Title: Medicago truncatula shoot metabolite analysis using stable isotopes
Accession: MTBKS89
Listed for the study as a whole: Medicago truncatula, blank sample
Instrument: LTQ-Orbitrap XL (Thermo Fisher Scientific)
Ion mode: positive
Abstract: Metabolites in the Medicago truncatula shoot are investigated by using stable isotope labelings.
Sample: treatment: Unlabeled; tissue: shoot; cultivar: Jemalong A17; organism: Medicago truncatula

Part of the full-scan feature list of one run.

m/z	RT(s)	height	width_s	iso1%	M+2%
479.104	1055	1.1e5	7	-	-
599.220	1055	1.1e5	7	-	-
670.142	1055	1.1e5	7	66	-
623.253	1055	1.0e5	7	-	-
641.188	1055	1.0e5	9	31	-
969.306	1055	1.0e5	7	30	-
379.082	1055	9.7e4	13	22	-
393.071	1057	3.4e5	13	17	-
353.083	1057	1.6e5	13	13	-
326.151	1057	1.4e5	13	-	-
493.156	1057	1.3e5	7	-	-
282.098	1057	1.3e5	9	-	-
368.156	1057	1.3e5	9	-	-
363.038	1057	9.7e4	11	-	-
268.082	1059	3.6e5	11	17	-
295.176	1059	1.5e5	7	11	-
267.134	1059	1.2e5	10	-	-
353.145	1059	1.0e5	10	-	-
370.171	1059	1.0e5	11	-	-
247.093	1060	6.0e5	10	10	-
223.133	1060	1.1e5	10	-	-
509.189	1065	6.0e5	8	25	-
361.111	1065	3.2e5	11	12	-
422.239	1065	2.4e5	10	17	-
424.255	1065	2.3e5	8	21	-
384.187	1065	2.2e5	11	27	-
407.228	1065	2.0e5	8	29	-
387.203	1065	1.7e5	15	20	-
429.210	1065	1.4e5	8	-	-
427.195	1065	1.1e5	11	-	-
339.129	1065	1.0e5	18	-	-
318.155	1067	1.9e5	9	17	-
416.374	1067	1.3e5	86	-	-
132.004	1069	1.2e5	289	-	-
184.003	1069	1.2e5	19	-	-
426.170	1071	3.3e5	8	18	-
482.160	1071	2.6e5	8	-	-
195.088	1073	5.5e5	40	-	-
302.124	1073	1.6e5	8	-	-
209.140	1074	6.8e5	6	8	-
697.273	1074	3.7e5	8	39	-
206.094	1074	2.3e5	6	-	-
367.113	1074	1.9e5	8	-	-
391.158	1074	1.8e5	8	-	-
293.161	1074	1.6e5	8	-	-
295.166	1074	1.1e5	6	-	-
512.188	1074	1.1e5	8	-	-
281.114	1074	1.1e5	10	-	-
689.255	1074	1.0e5	6	-	-
506.214	1076	2.6e5	6	19	-
638.220	1076	2.3e5	7	40	-
901.363	1076	1.8e5	7	-	-
513.209	1076	1.4e5	8	-	-
295.129	1076	1.3e5	8	-	-
205.071	1076	1.1e5	7	-	-
132.081	1077	2.2e5	7	-	-
609.303	1077	1.9e5	9	32	-
237.087	1077	1.5e5	7	-	-
170.060	1077	1.2e5	7	-	-
431.170	1077	1.1e5	7	-	-
146.060	1079	6.5e5	7	13	-
817.368	1079	4.0e5	6	52	-
159.092	1079	3.6e5	7	-	-
632.252	1079	3.6e5	6	91	-
289.050	1079	3.5e5	12	16	-
651.225	1079	3.4e5	7	35	-
447.135	1079	3.2e5	9	21	9
144.081	1079	2.5e5	7	-	-
439.172	1079	2.3e5	7	22	-
567.256	1079	1.5e5	9	36	-
188.078	1079	1.5e5	7	-	-
224.071	1079	1.4e5	9	-	-
227.079	1079	1.3e5	11	14	-
595.375	1079	1.3e5	9	34	-
206.104	1079	1.2e5	11	-	-
573.220	1079	1.1e5	7	-	-
530.206	1079	1.0e5	6	92	-
623.210	1080	2.9e5	8	34	-
188.074	1080	2.5e5	9	-	-
188.067	1080	2.2e5	9	-	-
188.064	1080	1.8e5	9	-	-
188.076	1080	1.5e5	9	-	-
188.063	1080	1.1e5	9	-	-
382.208	1082	6.8e5	8	18	-
279.146	1082	3.8e5	7	14	-
387.163	1082	3.3e5	8	18	-
593.199	1082	2.9e5	8	29	-
379.161	1082	2.1e5	8	19	-
419.153	1082	2.0e5	7	-	-
420.259	1082	1.6e5	8	38	-
878.582	1082	1.4e5	7	-	-
202.068	1082	1.1e5	7	-	-
637.226	1082	1.0e5	9	-	-
414.198	1083	2.5e5	8	18	-
436.146	1083	2.4e5	9	22	-
397.171	1083	1.9e5	8	-	-
441.101	1083	9.8e4	7	-	-
135.102	1085	1.6e5	10	-	-
557.225	1085	1.5e5	10	27	-
450.198	1087	3.0e5	7	17	-
554.218	1087	2.1e5	7	28	-
430.139	1087	2.0e5	7	20	-
411.090	1087	1.8e5	9	16	-
336.108	1089	1.9e5	11	14	-
375.117	1089	1.7e5	11	19	-
335.124	1089	1.4e5	9	19	-
428.177	1089	1.2e5	9	-	-
613.177	1089	1.1e5	9	32	-
437.346	1089	1.0e5	255	-	-
402.186	1089	9.7e4	7	37	-
167.013	1091	4.5e5	89	-	-
286.090	1091	1.4e5	9	-	-
382.171	1091	1.2e5	9	-	-
328.233	1092	3.7e5	9	15	-
281.114	1092	3.6e5	11	14	-
300.202	1092	2.0e5	9	-	-
406.171	1094	4.9e5	8	19	-
394.135	1094	1.7e5	10	-	-
411.127	1094	9.9e4	8	-	-
369.166	1096	5.6e5	10	-	-
340.161	1096	2.7e5	10	-	-
405.477	1096	1.6e5	10	-	-
405.227	1096	1.5e5	10	-	-
539.966	1096	1.4e5	10	75	-
345.116	1096	1.1e5	10	-	-
391.148	1096	1.1e5	8	-	-
424.255	1098	4.4e5	8	18	-
204.087	1098	3.1e5	10	-	-
209.154	1098	2.1e5	8	10	-
503.261	1098	2.0e5	13	18	-
356.156	1098	2.0e5	10	-	-
429.210	1098	1.7e5	8	-	-
321.118	1098	1.5e5	10	-	-
316.212	1098	1.2e5	11	-	-
295.129	1098	1.1e5	8	-	-
421.135	1098	1.0e5	8	-	-
509.189	1101	6.8e5	11	26	-
375.093	1101	4.9e5	9	16	-
196.061	1101	3.4e5	11	-	-
343.187	1101	2.6e5	9	17	-
426.101	1101	2.5e5	11	18	-
404.119	1101	1.7e5	11	-	-
358.114	1101	1.5e5	11	-	-
403.197	1101	1.5e5	11	26	-
386.109	1101	1.4e5	11	-	-
223.133	1101	1.0e5	9	-	-
410.203	1101	9.8e4	9	-	-
400.181	1103	2.7e5	17	13	-
323.088	1103	1.5e5	15	16	-
428.213	1103	1.4e5	11	-	-
405.137	1103	1.3e5	11	-	-
264.048	1103	1.2e5	11	-	-
554.218	1105	1.9e5	8	-	-
337.140	1105	1.3e5	10	15	-
408.214	1105	1.2e5	8	-	-
363.156	1105	1.1e5	11	13	-
368.228	1105	1.0e5	13	13	-
349.186	1105	9.6e4	11	-	-
331.100	1107	4.0e5	8	13	-
436.343	1107	3.3e5	317	-	-
194.550	1107	1.4e5	8	-	-
342.213	1107	1.3e5	10	-	-
354.176	1107	1.0e5	10	-	-
421.159	1109	1.7e5	10	-	-
392.119	1109	1.4e5	10	-	-
422.139	1109	1.1e5	8	-	-
455.117	1111	5.6e5	11	18	-
127.039	1111	1.9e5	11	-	-
379.151	1111	1.7e5	8	17	-
424.209	1111	1.0e5	10	-	-
214.108	1113	6.6e5	9	11	-
347.132	1113	2.9e5	11	12	-
163.097	1113	2.5e5	11	-	-
325.150	1113	2.2e5	11	17	-
265.155	1113	1.5e5	9	-	-
259.166	1113	1.4e5	11	-	-
353.135	1113	1.4e5	11	-	-
451.193	1113	1.0e5	9	-	-
695.884	1115	5.0e5	11	78	-
382.208	1115	1.4e5	19	16	-
713.268	1118	3.0e5	9	36	-
234.134	1118	3.0e5	11	-	-
482.160	1118	2.5e5	9	-	-
546.209	1118	2.5e5	11	27	-
406.244	1118	2.4e5	9	19	-
175.148	1118	2.4e5	9	-	-
411.200	1118	1.6e5	9	-	-
353.196	1118	1.5e5	7	-	-
367.160	1120	3.3e5	9	15	-
697.273	1120	1.2e5	11	42	-
398.203	1122	4.0e5	15	17	-
370.171	1122	2.1e5	11	15	-
335.134	1122	1.3e5	8	-	-
353.145	1122	1.3e5	11	-	-
416.374	1122	1.2e5	66	-	-
375.127	1122	1.2e5	8	-	-
195.088	1124	5.8e5	430	-	-
249.061	1124	4.8e5	10	10	-
368.192	1124	3.0e5	10	16	-
427.172	1124	2.2e5	10	20	-
